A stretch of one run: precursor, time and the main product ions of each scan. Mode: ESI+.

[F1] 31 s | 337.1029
strong (>30%): 337.105
medium (5-30%): 86.992 196.942 203.111 213.946 236.955 250.930 257.028 268.253 276.201 279.231 286.083 289.181 296.953 297.180 307.939 312.948 312.996 319.805 335.143 335.210

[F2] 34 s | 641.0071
strong (>30%): 255.027 313.012 332.200 346.954 395.071 426.872 440.781 447.204 481.913 545.221 560.975 582.986 599.723 622.039 640.999
medium (5-30%): 357.041 562.024 602.009

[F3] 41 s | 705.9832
strong (>30%): 644.011
medium (5-30%): 645.020
weak (<5%): 383.343 466.972 645.070

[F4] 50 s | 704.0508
strong (>30%): 644.010
medium (5-30%): 245.924 250.986 421.952 436.887 472.526 513.790 522.995 528.416 602.025 645.008
weak (<5%): 268.929 313.969 402.087 435.975 440.970 443.127 474.849 499.945 582.003 612.915 621.967 622.024 644.833

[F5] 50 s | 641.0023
strong (>30%): 160.895 243.961 328.870 418.948 452.026 510.994 540.465 554.958 557.030 589.171 602.024 641.002
medium (5-30%): 208.944 249.005 380.938 429.909 448.230 547.961 558.014 572.925

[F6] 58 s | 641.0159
strong (>30%): 309.023 505.548 520.032 602.032 611.485 641.011
medium (5-30%): 291.931 328.017 340.169 384.867 393.975 394.477 419.043 475.030 507.419 539.989 569.190 622.027

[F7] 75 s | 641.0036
strong (>30%): 290.826 307.051 484.908 504.151 641.003
medium (5-30%): 182.987 183.099 185.041 234.081 289.110 289.223 331.002 341.862 356.871 360.744 401.837 449.807 497.031 509.123 516.938 517.992 519.930 531.550 597.570 603.024

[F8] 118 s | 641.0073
strong (>30%): 160.923 164.959 295.039 302.107 426.957 455.988 466.957 640.999
medium (5-30%): 192.900 199.072 239.008 308.931 313.213 338.990 351.995 414.863 426.881 445.028 463.105 548.140 602.013 622.024 628.903 639.336

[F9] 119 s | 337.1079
strong (>30%): 337.106
medium (5-30%): 182.038 209.048 220.912 228.892 233.064 233.951 248.871 257.245 261.065 273.933 282.282 293.212 317.131 318.963 331.202 335.176 335.217

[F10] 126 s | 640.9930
strong (>30%): 224.991 248.913 248.974 273.008 336.979 337.008 386.941 392.896 398.013 401.061 414.036 441.056 447.882 468.983 475.175 498.934 546.972 558.020 559.543 582.756 602.018 610.503
medium (5-30%): 457.961 467.301 573.032

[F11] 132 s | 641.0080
strong (>30%): 80.946 189.131 235.128 305.014 313.106 384.917 391.019 475.901 517.900 602.023 613.400 641.009
medium (5-30%): 220.129 311.969 312.011 400.057 491.144 501.579 514.965 523.067 571.987 588.441 598.984 622.018

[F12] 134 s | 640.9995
strong (>30%): 295.940 408.816 436.906 449.266 538.958 602.022 622.027 641.003
medium (5-30%): 226.973 294.027 315.003 374.005 384.842 425.052 449.036 454.000 467.070 475.531 483.017 501.935 506.987 517.187 521.936 527.984 532.206 542.997 563.238 594.366

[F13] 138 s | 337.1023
strong (>30%): 337.103
medium (5-30%): 107.082 138.022 165.009 170.154 178.086 186.008 210.068 217.076 236.990 252.040 266.014 276.090 277.154 290.098 291.088 294.751 297.056 313.200 322.247 335.136 335.179

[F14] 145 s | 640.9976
strong (>30%): 515.003 622.021 640.998
medium (5-30%): 251.942 265.055 265.973 268.908 269.995 273.271 276.920 317.974 391.083 400.170 413.918 449.007 468.034 468.537 519.873 556.610 571.989 596.993 602.018 633.742

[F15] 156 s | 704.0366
strong (>30%): 644.010
medium (5-30%): 86.906 229.072 266.853 309.960 325.029 327.012 338.074 344.032 352.388 389.040 411.053 423.057 434.103 480.933 483.446 488.057 490.943 497.998 528.935 531.641 567.119 592.056 632.694 643.928 644.952 645.009 701.274

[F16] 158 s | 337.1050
strong (>30%): 337.102
medium (5-30%): 89.056 113.129 154.999 155.037 225.053 235.091 239.896 243.054 252.094 254.926 255.085 277.192 279.010 281.137 285.189 287.105 294.904 295.034 325.211 332.225 335.193

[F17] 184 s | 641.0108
strong (>30%): 215.053 232.104 251.813 252.965 262.813 265.061 285.949 290.222 290.951 311.947 326.962 329.079 342.030 351.057 448.022 454.031 465.230 507.099 509.117 518.131 521.456 524.960 560.231 562.738 578.967 601.947 602.026 616.949

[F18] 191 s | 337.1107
strong (>30%): 124.073 151.099 156.068 165.124 183.099 193.010 198.043 200.028 209.900 217.043 229.115 258.940 261.038 264.132 271.995 283.027 288.003 296.015 313.206 317.179 317.974 335.188

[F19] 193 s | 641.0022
strong (>30%): 641.011
medium (5-30%): 131.003 134.999 176.914 227.998 234.931 277.087 288.926 317.942 350.914 354.951 392.136 402.940 428.961 439.174 448.199 450.919 485.020 521.995 530.981 542.753 549.011 552.469 558.962 561.898 598.772 602.006 602.059

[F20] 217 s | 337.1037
strong (>30%): 337.106
medium (5-30%): 85.023 89.060 116.918 139.074 142.034 174.990 179.101 191.019 207.011 235.012 248.969 276.978 287.150 290.018 293.168 299.014 300.071 310.109 313.195 330.924

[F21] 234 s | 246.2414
strong (>30%): 246.241
medium (5-30%): 85.062 88.071 114.999 139.051 154.993 169.017 177.004 179.092 201.090 205.123 235.047
weak (<5%): 158.926 173.013 228.218

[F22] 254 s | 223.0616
strong (>30%): 100.971 130.994 156.976 163.112 166.053 207.032 208.027 223.062
medium (5-30%): 111.963 153.020 169.901 177.958 180.942 191.003 195.069 209.008 210.015

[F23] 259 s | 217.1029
strong (>30%): 217.105
medium (5-30%): 101.022 145.920 178.107 194.927 201.087

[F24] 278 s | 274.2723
strong (>30%): 274.274
medium (5-30%): 256.260
weak (<5%): 102.088 107.089 110.972 153.091 171.962 189.995 195.105 209.052 225.034 228.153 257.254 267.120

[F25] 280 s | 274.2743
strong (>30%): 274.275
medium (5-30%): 88.073 230.254
weak (<5%): 98.058 102.090 106.083 129.052 149.022 193.003 215.155 231.238 251.019 256.245 257.264 268.991

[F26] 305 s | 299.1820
strong (>30%): 299.185
medium (5-30%): 129.023 135.115 160.024 167.040 167.097 186.024 186.047 191.047 207.026 215.915 253.175 255.121 261.039
weak (<5%): 253.039

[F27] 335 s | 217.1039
strong (>30%): 217.105
medium (5-30%): 133.932 148.084 152.973 165.000 168.016 187.969 199.007 199.051 207.034

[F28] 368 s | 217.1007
strong (>30%): 217.103
medium (5-30%): 92.902 106.985 115.038 133.924 133.962 156.946 181.105 194.981 202.951
weak (<5%): 152.968 160.203 169.087

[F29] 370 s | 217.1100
strong (>30%): 98.985 153.093 193.004 195.025
medium (5-30%): 145.098 176.998

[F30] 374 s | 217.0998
strong (>30%): 217.102
medium (5-30%): 106.957 133.924 137.131 175.913

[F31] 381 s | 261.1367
strong (>30%): 180.008 181.048 183.138 190.998 207.058 230.078 234.976

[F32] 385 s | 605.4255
strong (>30%): 605.422
medium (5-30%): 101.067 184.072 219.035 324.002 365.107 447.123 449.284 453.304 485.236 506.195 509.071 513.023 547.044 552.048 573.610
weak (<5%): 209.009 339.078 398.211 450.827 505.124

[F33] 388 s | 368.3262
strong (>30%): 113.068 130.096 368.328
medium (5-30%): 114.075 125.030 300.921 321.970 346.057 350.006 353.818 366.373
weak (<5%): 80.944 130.118 281.938 365.190 366.144

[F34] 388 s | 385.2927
strong (>30%): 385.294
medium (5-30%): 127.084 142.962 246.989 327.278 352.091 383.127 383.167 383.310
weak (<5%): 88.035 224.993 326.951 345.219 383.200

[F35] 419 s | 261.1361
strong (>30%): 179.082 186.969 243.046

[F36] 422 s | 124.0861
strong (>30%): 124.086
medium (5-30%): 84.041 90.945 113.963

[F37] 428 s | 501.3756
strong (>30%): 501.372
medium (5-30%): 90.944 162.948 172.950 210.049 215.064 230.937 256.868 285.105 355.185 369.133 426.440 441.170 451.202 481.181

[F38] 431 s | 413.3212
strong (>30%): 413.323
medium (5-30%): 184.074 313.277
weak (<5%): 101.070 109.060 115.084 237.994 264.271 275.284 282.286 357.290 378.396 387.248 393.246 395.307 396.415

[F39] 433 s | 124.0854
strong (>30%): 124.086
medium (5-30%): 83.057 109.942 113.963 115.962

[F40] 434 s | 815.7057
strong (>30%): 184.074
medium (5-30%): 168.967 228.031 530.932 631.306 813.691 815.699
weak (<5%): 125.007 274.180 391.306 736.620 811.500

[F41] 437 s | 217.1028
strong (>30%): 217.104
medium (5-30%): 133.925 151.939
weak (<5%): 135.922 157.022 157.092 199.061

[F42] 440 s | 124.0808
strong (>30%): 124.084
medium (5-30%): 84.053 97.078 99.944

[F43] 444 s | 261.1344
strong (>30%): 261.132
medium (5-30%): 94.028 204.959 206.126 216.949

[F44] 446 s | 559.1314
strong (>30%): 559.130
medium (5-30%): 372.105 373.109 374.099
weak (<5%): 147.062 220.913 224.046 225.058 243.091 247.213 253.001 282.282 286.002 287.023 299.072 301.089 302.035 355.064 357.058 371.099 373.142 429.995 477.775 496.949 506.364 528.512 557.301 557.479

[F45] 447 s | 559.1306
strong (>30%): 559.133
medium (5-30%): 357.064 371.109 373.105 375.089
weak (<5%): 190.999 211.033 223.063 226.033 241.101 253.000 268.991 270.979 287.028 297.077 299.081 300.074 301.052 313.177 342.834 356.067 359.061 519.220 544.399 548.854 556.831 557.303 557.360

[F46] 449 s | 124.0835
strong (>30%): 124.085
weak (<5%): 83.055 90.944

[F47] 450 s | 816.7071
strong (>30%): 184.073
medium (5-30%): 104.107 185.080 212.090 538.508 706.417 813.680 814.682
weak (<5%): 86.093 126.005 349.242 370.138 617.311 813.486

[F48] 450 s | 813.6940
strong (>30%): 184.073
medium (5-30%): 185.076
weak (<5%): 124.995 135.109 166.067 279.236 811.544

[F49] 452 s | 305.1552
strong (>30%): 305.156
medium (5-30%): 167.996 265.251
weak (<5%): 229.951

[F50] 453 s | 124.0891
strong (>30%): 83.058 113.960

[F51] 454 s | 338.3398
strong (>30%): 338.340
medium (5-30%): 111.114 122.103 123.124 127.076 132.992 142.128 147.004 209.075 255.099 256.859 277.139 286.840 296.974 298.230 321.307 322.313

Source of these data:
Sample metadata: blank or medium control
